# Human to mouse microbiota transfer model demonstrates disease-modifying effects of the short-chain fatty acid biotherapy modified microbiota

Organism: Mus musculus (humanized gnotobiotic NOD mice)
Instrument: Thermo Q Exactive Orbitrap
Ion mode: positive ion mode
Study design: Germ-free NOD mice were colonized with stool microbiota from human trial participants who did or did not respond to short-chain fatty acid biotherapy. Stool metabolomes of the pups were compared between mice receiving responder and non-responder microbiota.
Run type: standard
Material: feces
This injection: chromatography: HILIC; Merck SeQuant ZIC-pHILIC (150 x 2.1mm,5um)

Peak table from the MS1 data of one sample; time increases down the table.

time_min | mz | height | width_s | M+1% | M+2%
11.65 | 326.071 | 3.6e5 | 10 | - | -
11.65 | 292.090 | 3.5e5 | 30 | - | -
11.65 | 211.181 | 3.5e5 | 67 | - | -
11.65 | 248.094 | 3.2e5 | 12 | - | -
11.65 | 263.074 | 2.0e5 | 32 | - | -
11.65 | 206.093 | 1.9e5 | 9 | - | -
11.65 | 472.379 | 1.2e5 | 15 | - | -
11.65 | 250.064 | 1.1e5 | 15 | - | -
11.65 | 230.083 | 1.1e5 | 10 | - | -
11.65 | 315.159 | 1.1e5 | 7 | - | -
11.67 | 212.079 | 6.3e5 | 6 | - | -
11.67 | 197.054 | 3.0e5 | 15 | - | -
11.67 | 126.055 | 2.9e5 | 20 | - | -
11.67 | 160.097 | 2.5e5 | 17 | - | -
11.67 | 213.123 | 1.6e5 | 84 | - | -
11.67 | 221.092 | 1.3e5 | 18 | - | -
11.67 | 357.284 | 1.2e5 | 15 | - | -
11.67 | 128.082 | 1.1e5 | 28 | - | -
11.68 | 455.167 | 6.6e5 | 14 | - | -
11.68 | 290.885 | 1.4e5 | 34 | - | -
11.70 | 212.068 | 3.3e5 | 19 | - | -
11.70 | 392.287 | 1.2e5 | 48 | - | -
11.71 | 144.066 | 6.2e5 | 17 | - | -
11.71 | 187.080 | 2.8e5 | 14 | - | -
11.71 | 311.053 | 1.8e5 | 38 | - | -
11.71 | 340.204 | 1.7e5 | 10 | - | -
11.73 | 130.134 | 1.3e5 | 12 | - | -
11.73 | 268.104 | 1.1e5 | 15 | - | -
11.76 | 347.095 | 1.3e5 | 12 | - | -
11.78 | 89.071 | 3.4e5 | 17 | - | -
11.78 | 340.226 | 2.6e5 | 32 | - | -
11.78 | 166.975 | 1.3e5 | 64 | - | -
11.78 | 106.086 | 1.3e5 | 9 | - | -
11.78 | 212.018 | 1.3e5 | 10 | - | -
11.79 | 212.117 | 6.4e5 | 158 | - | -
11.79 | 340.192 | 1.6e5 | 12 | - | -
11.79 | 227.139 | 1.3e5 | 15 | - | -
11.79 | 129.066 | 1.3e5 | 16 | - | -
11.81 | 133.106 | 2.6e5 | 15 | - | -
11.81 | 198.186 | 1.1e5 | 23 | - | -
11.82 | 127.050 | 2.2e5 | 14 | - | -
11.82 | 245.096 | 1.2e5 | 14 | - | -
11.82 | 244.191 | 1.1e5 | 14 | - | -
11.84 | 112.051 | 6.2e5 | 13 | - | -
11.84 | 189.124 | 1.2e5 | 10 | - | -
11.86 | 266.075 | 2.8e5 | 16 | - | -
11.86 | 234.186 | 1.5e5 | 32 | - | -
11.87 | 199.106 | 2.3e5 | 15 | - | -
11.87 | 100.112 | 1.8e5 | 25 | - | -
11.87 | 180.045 | 1.5e5 | 30 | - | -
11.89 | 212.062 | 5.3e5 | 15 | - | -
11.89 | 255.069 | 2.7e5 | 16 | - | -
11.89 | 88.076 | 2.5e5 | 8 | - | -
11.89 | 145.069 | 1.7e5 | 7 | - | -
11.89 | 179.127 | 1.4e5 | 29 | - | -
11.89 | 198.124 | 1.4e5 | 17 | - | -
11.89 | 210.150 | 1.4e5 | 46 | - | -
11.90 | 212.013 | 1.6e5 | 7 | - | -
11.90 | 486.836 | 1.2e5 | 22 | - | -
11.90 | 332.869 | 1.2e5 | 24 | - | -
11.90 | 179.107 | 1.1e5 | 25 | - | -
11.92 | 129.957 | 1.7e5 | 33 | - | -
11.92 | 261.121 | 1.4e5 | 37 | - | -
11.93 | 235.099 | 2.6e5 | 9 | - | -
11.93 | 161.021 | 2.1e5 | 18 | - | -
11.93 | 316.189 | 1.8e5 | 21 | - | -
11.93 | 227.040 | 1.2e5 | 19 | - | -
11.95 | 123.065 | 8.1e5 | 12 | - | -
11.95 | 269.139 | 4.5e5 | 10 | - | -
11.95 | 267.105 | 2.7e5 | 10 | - | -
11.95 | 274.095 | 2.2e5 | 9 | - | -
11.95 | 342.139 | 2.1e5 | 16 | - | -
11.95 | 212.018 | 1.5e5 | 4 | - | -
11.95 | 212.182 | 1.4e5 | 30 | - | -
11.95 | 374.110 | 1.3e5 | 14 | - | -
11.95 | 296.133 | 1.2e5 | 12 | - | -
11.97 | 140.092 | 2.4e5 | 12 | - | -
11.97 | 356.135 | 2.0e5 | 14 | - | -
11.97 | 195.088 | 1.1e5 | 13 | - | -
11.98 | 249.021 | 4.5e5 | 17 | - | -
11.98 | 206.045 | 3.0e5 | 17 | - | -
11.98 | 243.069 | 3.0e5 | 14 | - | -
11.98 | 87.044 | 1.7e5 | 12 | - | -
11.98 | 248.025 | 1.7e5 | 12 | - | -
11.98 | 240.108 | 1.4e5 | 52 | - | -
12.00 | 111.044 | 1.1e5 | 29 | - | -
12.01 | 212.074 | 7.2e5 | 62 | - | -
12.01 | 105.055 | 4.9e5 | 12 | - | -
12.01 | 145.035 | 2.5e5 | 12 | - | -
12.01 | 274.936 | 1.8e5 | 58 | - | -
12.03 | 212.123 | 5.5e5 | 16 | - | -
12.03 | 472.379 | 1.1e5 | 19 | - | -
12.05 | 402.883 | 4.2e5 | 150 | - | -
12.05 | 145.027 | 2.4e5 | 10 | - | -
12.05 | 340.316 | 2.0e5 | 25 | - | -
12.05 | 145.063 | 1.7e5 | 14 | - | -
12.05 | 274.112 | 1.6e5 | 17 | - | -
12.05 | 227.139 | 1.3e5 | 11 | - | -
12.05 | 240.143 | 1.1e5 | 23 | - | -
12.06 | 89.071 | 3.3e5 | 18 | - | -
12.06 | 88.076 | 2.5e5 | 12 | - | -
12.06 | 173.042 | 1.8e5 | 14 | - | -
12.06 | 442.902 | 1.7e5 | 44 | - | -
12.06 | 453.278 | 1.5e5 | 13 | - | -
12.06 | 255.099 | 1.3e5 | 10 | - | -
12.08 | 212.129 | 5.9e5 | 9 | - | -
12.08 | 90.055 | 5.2e5 | 5 | - | -
12.08 | 340.328 | 2.4e5 | 9 | - | -
12.08 | 362.023 | 1.3e5 | 30 | - | -
12.08 | 601.846 | 1.2e5 | 11 | - | -
12.09 | 212.058 | 7.3e5 | 8 | - | -
12.09 | 227.087 | 4.8e5 | 13 | - | -
12.09 | 212.139 | 2.5e5 | 8 | - | -
12.09 | 238.144 | 1.2e5 | 32 | - | -
12.09 | 710.817 | 1.1e5 | 9 | - | -
12.11 | 261.091 | 7.4e5 | 15 | - | -
12.11 | 705.841 | 1.2e5 | 12 | - | -
12.12 | 526.884 | 4.7e5 | 142 | - | -
12.12 | 546.795 | 1.8e5 | 35 | - | -
12.12 | 243.080 | 1.5e5 | 10 | - | -
12.12 | 252.048 | 1.3e5 | 14 | - | -
12.14 | 621.856 | 1.3e5 | 6 | - | -
12.14 | 262.144 | 1.2e5 | 34 | - | -
12.16 | 278.117 | 1.6e5 | 16 | - | -
12.16 | 536.165 | 1.3e5 | 13 | - | -
12.17 | 287.124 | 1.6e5 | 11 | - | -
12.17 | 186.186 | 1.5e5 | 11 | - | -
12.17 | 145.986 | 1.3e5 | 40 | - | -
12.17 | 946.790 | 1.2e5 | 10 | - | -
12.17 | 136.950 | 1.2e5 | 33 | - | -
12.17 | 156.113 | 1.1e5 | 9 | - | -
12.19 | 88.075 | 2.9e5 | 4 | - | -
12.19 | 188.129 | 2.3e5 | 41 | - | -
12.19 | 462.350 | 2.0e5 | 4 | - | -
12.19 | 334.866 | 1.6e5 | 20 | - | -
12.19 | 372.250 | 1.4e5 | 24 | - | -
12.19 | 453.410 | 1.3e5 | 8 | - | -
12.19 | 208.939 | 1.2e5 | 34 | - | -
12.20 | 366.131 | 2.6e5 | 18 | - | -
12.20 | 702.496 | 1.4e5 | 30 | - | -
12.20 | 480.822 | 1.2e5 | 19 | - | -
12.20 | 968.777 | 1.2e5 | 32 | - | -
12.22 | 134.081 | 2.5e5 | 16 | - | -
12.22 | 342.265 | 1.5e5 | 29 | - | -
12.22 | 115.036 | 1.4e5 | 8 | - | -
12.22 | 674.839 | 1.2e5 | 17 | - | -
12.24 | 133.053 | 4.2e5 | 7 | - | -
12.24 | 252.110 | 3.9e5 | 52 | - | -
12.24 | 133.044 | 3.3e5 | 12 | - | -
12.24 | 133.075 | 2.9e5 | 15 | - | -
12.24 | 133.081 | 2.0e5 | 7 | - | -
12.24 | 212.018 | 1.3e5 | 5 | - | -
12.24 | 679.452 | 1.3e5 | 19 | - | -
12.24 | 126.055 | 1.2e5 | 27 | - | -
12.24 | 186.913 | 1.2e5 | 36 | - | -
12.25 | 380.875 | 4.4e5 | 111 | - | -
12.25 | 778.830 | 2.1e5 | 12 | - | -
12.25 | 217.017 | 1.3e5 | 15 | - | -
12.25 | 277.732 | 1.2e5 | 8 | - | -
12.25 | 142.123 | 1.1e5 | 67 | - | -
12.27 | 265.114 | 3.3e5 | 10 | - | -
12.27 | 100.112 | 1.9e5 | 4 | - | -
12.27 | 456.352 | 1.8e5 | 47 | - | -
12.28 | 88.076 | 2.9e5 | 28 | - | -
12.28 | 116.047 | 2.7e5 | 14 | - | -
12.28 | 106.972 | 2.4e5 | 51 | - | -
12.28 | 106.086 | 1.3e5 | 28 | - | -
12.28 | 392.287 | 1.3e5 | 10 | - | -
12.30 | 282.989 | 2.0e5 | 11 | - | -
12.30 | 884.795 | 1.7e5 | 25 | - | -
12.30 | 316.189 | 1.3e5 | 6 | - | -
12.30 | 236.126 | 1.2e5 | 9 | - | -
12.31 | 133.072 | 5.5e5 | 12 | - | -
12.31 | 133.078 | 3.8e5 | 9 | - | -
12.31 | 212.129 | 3.7e5 | 12 | - | -
12.31 | 171.017 | 3.6e5 | 15 | - | -
12.31 | 306.093 | 2.7e5 | 9 | - | -
12.31 | 133.101 | 1.6e5 | 14 | - | -
12.31 | 148.040 | 1.1e5 | 36 | - | -
12.33 | 134.058 | 4.7e5 | 15 | - | -
12.33 | 287.097 | 2.9e5 | 8 | - | -
12.33 | 174.054 | 2.1e5 | 7 | - | -
12.33 | 195.102 | 2.1e5 | 17 | - | -
12.33 | 115.059 | 2.0e5 | 13 | - | -
12.33 | 212.176 | 1.7e5 | 15 | - | -
12.33 | 157.047 | 1.5e5 | 8 | - | -
12.33 | 284.110 | 1.5e5 | 12 | - | -
12.33 | 115.040 | 1.4e5 | 13 | - | -
12.35 | 102.128 | 6.1e5 | 102 | - | -
12.35 | 133.042 | 3.4e5 | 15 | - | -
12.35 | 177.025 | 2.5e5 | 18 | - | -
12.35 | 340.328 | 1.6e5 | 12 | - | -
12.35 | 174.064 | 1.5e5 | 9 | - | -
12.35 | 462.350 | 1.5e5 | 10 | - | -
12.36 | 255.120 | 2.0e5 | 20 | - | -
12.36 | 223.075 | 1.4e5 | 7 | - | -
12.36 | 193.134 | 1.2e5 | 19 | - | -
12.36 | 212.183 | 1.2e5 | 7 | - | -
12.36 | 358.893 | 1.1e5 | 6 | - | -
12.38 | 212.079 | 5.5e5 | 7 | - | -
12.38 | 158.118 | 1.3e5 | 6 | - | -
12.38 | 116.107 | 1.1e5 | 16 | - | -
12.39 | 127.095 | 1.6e5 | 12 | - | -
12.39 | 111.055 | 1.4e5 | 33 | - | -
12.41 | 189.091 | 4.6e5 | 6 | - | -
12.41 | 303.106 | 4.3e5 | 11 | - | -
12.41 | 212.057 | 3.9e5 | 9 | - | -
12.41 | 152.035 | 3.8e5 | 17 | - | -
12.41 | 152.073 | 2.7e5 | 6 | - | -
12.41 | 155.118 | 1.2e5 | 37 | - | -
12.43 | 175.036 | 5.9e5 | 17 | - | -
12.43 | 196.021 | 3.9e5 | 14 | - | -
12.43 | 130.086 | 3.3e5 | 15 | - | -
12.43 | 227.080 | 3.1e5 | 11 | - | -
12.43 | 218.003 | 2.8e5 | 10 | - | -
12.43 | 233.088 | 2.6e5 | 14 | - | -
12.43 | 610.865 | 2.6e5 | 47 | - | -
12.43 | 213.178 | 2.2e5 | 25 | - | -
12.43 | 307.213 | 1.6e5 | 8 | - | -
12.43 | 365.206 | 1.4e5 | 23 | - | -
12.44 | 276.144 | 2.0e5 | 14 | - | -
12.44 | 198.186 | 1.5e5 | 34 | - | -
12.44 | 240.120 | 1.1e5 | 15 | - | -
12.46 | 189.142 | 7.7e5 | 16 | - | -
12.46 | 135.030 | 5.0e5 | 17 | - | -
12.46 | 189.101 | 4.9e5 | 11 | - | -
12.46 | 340.174 | 2.2e5 | 12 | - | -
12.46 | 189.056 | 2.1e5 | 16 | - | -
12.46 | 385.127 | 2.0e5 | 15 | - | -
12.46 | 147.113 | 1.9e5 | 22 | - | -
12.46 | 738.810 | 1.9e5 | 9 | - | -
12.46 | 189.195 | 1.6e5 | 10 | - | -
12.46 | 379.238 | 1.3e5 | 8 | - | -
12.46 | 372.250 | 1.3e5 | 23 | - | -
12.47 | 341.062 | 2.0e5 | 14 | - | -
12.47 | 110.035 | 1.7e5 | 14 | - | -
12.49 | 143.118 | 5.6e5 | 16 | - | -
12.49 | 152.044 | 3.9e5 | 16 | - | -
12.49 | 333.079 | 3.8e5 | 23 | - | -
12.49 | 377.239 | 1.6e5 | 10 | - | -
12.50 | 215.066 | 3.7e5 | 25 | - | -
12.50 | 702.495 | 1.6e5 | 30 | - | -
12.50 | 152.106 | 1.5e5 | 12 | - | -
12.50 | 129.066 | 1.4e5 | 6 | - | -
12.50 | 354.877 | 1.2e5 | 6 | - | -
12.50 | 186.186 | 1.1e5 | 14 | - | -
12.52 | 362.155 | 6.3e5 | 12 | - | -
12.52 | 189.110 | 5.7e5 | 5 | - | -
12.52 | 153.041 | 5.0e5 | 12 | - | -
12.52 | 189.147 | 4.9e5 | 14 | - | -
12.52 | 137.984 | 3.0e5 | 40 | - | -
12.52 | 325.053 | 2.0e5 | 14 | - | -
12.54 | 189.095 | 6.3e5 | 11 | - | -
12.54 | 212.061 | 5.2e5 | 13 | - | -
12.54 | 152.074 | 2.8e5 | 9 | - | -
12.54 | 212.936 | 2.5e5 | 142 | - | -
12.54 | 340.315 | 2.2e5 | 10 | - | -
12.54 | 174.013 | 2.1e5 | 20 | - | -
12.54 | 158.082 | 1.2e5 | 24 | - | -
12.54 | 111.044 | 1.1e5 | 10 | - | -
12.55 | 285.083 | 5.1e5 | 14 | - | -
12.55 | 446.846 | 3.4e5 | 48 | - | -
12.55 | 212.014 | 1.9e5 | 34 | - | -
12.55 | 313.176 | 1.5e5 | 24 | - | -
12.55 | 203.956 | 1.4e5 | 13 | - | -
12.55 | 142.123 | 1.2e5 | 6 | - | -
12.57 | 195.122 | 6.4e5 | 219 | - | -
12.57 | 241.119 | 5.4e5 | 16 | - | -
12.57 | 543.163 | 2.0e5 | 27 | - | -
12.57 | 462.349 | 1.6e5 | 6 | - | -
12.57 | 392.287 | 1.5e5 | 25 | - | -
12.57 | 231.134 | 1.4e5 | 21 | - | -
12.57 | 212.182 | 1.2e5 | 9 | - | -
12.57 | 413.790 | 1.1e5 | 6 | - | -
12.58 | 194.104 | 2.1e5 | 20 | - | -
12.58 | 307.065 | 1.8e5 | 16 | - | -
12.58 | 240.108 | 1.7e5 | 36 | - | -
12.60 | 245.186 | 4.1e5 | 133 | - | -
12.60 | 102.091 | 3.3e5 | 53 | - | -
12.60 | 340.217 | 2.9e5 | 12 | - | -
12.60 | 189.152 | 2.2e5 | 8 | - | -
12.62 | 116.054 | 3.4e5 | 14 | - | -
12.62 | 186.945 | 1.2e5 | 20 | - | -
12.62 | 115.123 | 1.1e5 | 13 | - | -
12.63 | 212.057 | 3.0e5 | 8 | - | -
12.63 | 456.352 | 1.8e5 | 12 | - | -
12.63 | 130.967 | 1.5e5 | 24 | - | -
12.63 | 354.058 | 1.2e5 | 21 | - | -
12.65 | 116.082 | 8.1e5 | 9 | - | -
12.65 | 116.087 | 6.4e5 | 12 | - | -
12.65 | 117.068 | 4.3e5 | 15 | - | -
12.65 | 116.038 | 3.7e5 | 14 | - | -
12.65 | 340.226 | 2.3e5 | 12 | - | -
12.65 | 267.121 | 2.2e5 | 13 | - | -
12.65 | 442.902 | 1.9e5 | 25 | - | -
12.65 | 355.223 | 1.8e5 | 15 | - | -
12.65 | 129.139 | 1.3e5 | 23 | - | -
12.65 | 183.102 | 1.2e5 | 11 | - | -
12.66 | 358.918 | 2.6e5 | 61 | - | -
12.66 | 292.103 | 2.5e5 | 17 | - | -
12.66 | 346.111 | 1.8e5 | 16 | - | -
12.66 | 452.357 | 1.5e5 | 12 | - | -
12.68 | 327.159 | 4.2e5 | 12 | - | -
12.68 | 274.092 | 2.7e5 | 18 | - | -
12.68 | 157.097 | 2.4e5 | 12 | - | -
12.68 | 508.847 | 1.4e5 | 17 | - | -
12.68 | 235.118 | 1.2e5 | 10 | - | -
12.69 | 184.921 | 2.0e5 | 21 | - | -
12.69 | 307.213 | 1.4e5 | 16 | - | -
12.69 | 200.027 | 1.2e5 | 10 | - | -
12.69 | 227.199 | 1.1e5 | 10 | - | -
12.71 | 296.919 | 7.4e5 | 204 | - | -
12.71 | 324.129 | 6.4e5 | 16 | - | -
12.71 | 116.103 | 3.0e5 | 7 | - | -
12.71 | 88.076 | 2.8e5 | 10 | - | -
12.71 | 103.956 | 1.4e5 | 11 | - | -
12.71 | 154.087 | 1.4e5 | 18 | - | -
12.71 | 212.033 | 1.3e5 | 15 | - | -
12.71 | 130.134 | 1.2e5 | 20 | - | -
12.73 | 202.156 | 5.1e5 | 28 | - | -
12.73 | 453.410 | 1.7e5 | 6 | - | -
12.73 | 229.155 | 1.4e5 | 15 | - | -
12.74 | 148.097 | 5.9e5 | 76 | - | -
12.74 | 212.079 | 4.7e5 | 17 | - | -
12.74 | 340.303 | 3.4e5 | 58 | - | -
12.74 | 800.813 | 2.6e5 | 67 | - | -
12.74 | 208.939 | 1.5e5 | 30 | - | -
12.74 | 414.850 | 1.4e5 | 17 | - | -
12.74 | 166.975 | 1.3e5 | 10 | - | -
12.74 | 210.150 | 1.2e5 | 24 | - | -
12.74 | 106.086 | 1.1e5 | 11 | - | -
12.74 | 136.950 | 1.1e5 | 5 | - | -
12.76 | 884.794 | 2.0e5 | 28 | - | -
12.76 | 285.743 | 1.1e5 | 8 | - | -
12.79 | 252.145 | 1.9e5 | 29 | - | -
12.79 | 143.082 | 1.5e5 | 11 | - | -
12.79 | 648.818 | 1.4e5 | 16 | - | -
12.79 | 674.837 | 1.1e5 | 17 | - | -
12.81 | 255.101 | 4.6e5 | 14 | - | -
12.81 | 136.022 | 1.6e5 | 73 | - | -
12.81 | 462.350 | 1.6e5 | 12 | - | -
12.81 | 358.894 | 1.3e5 | 10 | - | -
12.81 | 296.052 | 1.2e5 | 16 | - | -
12.82 | 220.956 | 1.3e5 | 10 | - | -
12.82 | 198.975 | 1.1e5 | 13 | - | -
12.84 | 380.901 | 5.5e5 | 164 | - | -
12.84 | 212.112 | 5.0e5 | 5 | - | -
12.84 | 164.068 | 1.2e5 | 8 | - | -
12.84 | 203.956 | 1.1e5 | 11 | - | -
12.85 | 350.267 | 1.9e5 | 10 | - | -
12.85 | 135.044 | 1.2e5 | 10 | - | -
12.87 | 340.217 | 3.1e5 | 9 | - | -
12.87 | 413.791 | 1.5e5 | 7 | - | -
12.88 | 102.128 | 3.6e5 | 29 | - | -
12.88 | 716.830 | 3.5e5 | 32 | - | -
12.88 | 88.076 | 2.8e5 | 14 | - | -
12.88 | 212.033 | 1.9e5 | 8 | - | -
12.88 | 546.795 | 1.7e5 | 27 | - | -
12.88 | 129.066 | 1.5e5 | 14 | - | -
12.90 | 158.154 | 4.0e5 | 137 | - | -
12.90 | 177.055 | 2.0e5 | 59 | - | -
12.90 | 260.053 | 1.6e5 | 11 | - | -
12.90 | 212.176 | 1.5e5 | 4 | - | -
12.90 | 277.732 | 1.5e5 | 13 | - | -
12.92 | 405.199 | 2.0e5 | 31 | - | -
12.92 | 552.812 | 2.0e5 | 28 | - | -
12.92 | 316.189 | 1.9e5 | 9 | - | -
12.92 | 142.087 | 1.8e5 | 11 | - | -
12.93 | 122.984 | 3.1e5 | 10 | - | -
12.93 | 342.265 | 1.7e5 | 21 | - | -
12.95 | 548.866 | 4.0e5 | 111 | - | -
12.95 | 440.830 | 2.6e5 | 9 | - | -
12.96 | 176.993 | 1.9e5 | 16 | - | -
12.98 | 162.113 | 7.7e5 | 15 | - | -
12.98 | 632.848 | 4.2e5 | 38 | - | -
12.98 | 343.306 | 3.4e5 | 14 | - | -
12.98 | 208.061 | 2.8e5 | 12 | - | -
12.98 | 86.060 | 1.8e5 | 24 | - | -
12.98 | 85.064 | 1.8e5 | 113 | - | -
13.00 | 155.011 | 7.2e5 | 28 | - | -
13.00 | 464.883 | 3.9e5 | 96 | - | -
13.00 | 424.865 | 2.8e5 | 52 | - | -
13.00 | 800.813 | 2.8e5 | 10 | - | -
13.01 | 486.866 | 3.2e5 | 34 | - | -
13.01 | 100.112 | 2.8e5 | 27 | - | -
13.01 | 340.191 | 2.7e5 | 11 | - | -
13.01 | 654.829 | 2.5e5 | 26 | - | -
13.01 | 227.188 | 2.3e5 | 11 | - | -
13.03 | 385.154 | 7.2e5 | 19 | - | -
13.03 | 165.055 | 5.6e5 | 23 | - | -
13.03 | 331.756 | 4.1e5 | 24 | - | -
13.03 | 92.043 | 1.9e5 | 15 | - | -
13.04 | 701.494 | 3.8e5 | 18 | 54 | -
13.04 | 570.848 | 2.9e5 | 46 | - | -
13.06 | 136.076 | 3.6e5 | 17 | - | -
13.06 | 610.866 | 2.2e5 | 81 | - | -
13.07 | 366.140 | 5.4e5 | 14 | - | -
13.07 | 340.217 | 4.7e5 | 20 | - | -
13.07 | 238.144 | 1.5e5 | 15 | - | -
13.09 | 422.107 | 3.7e5 | 13 | - | -
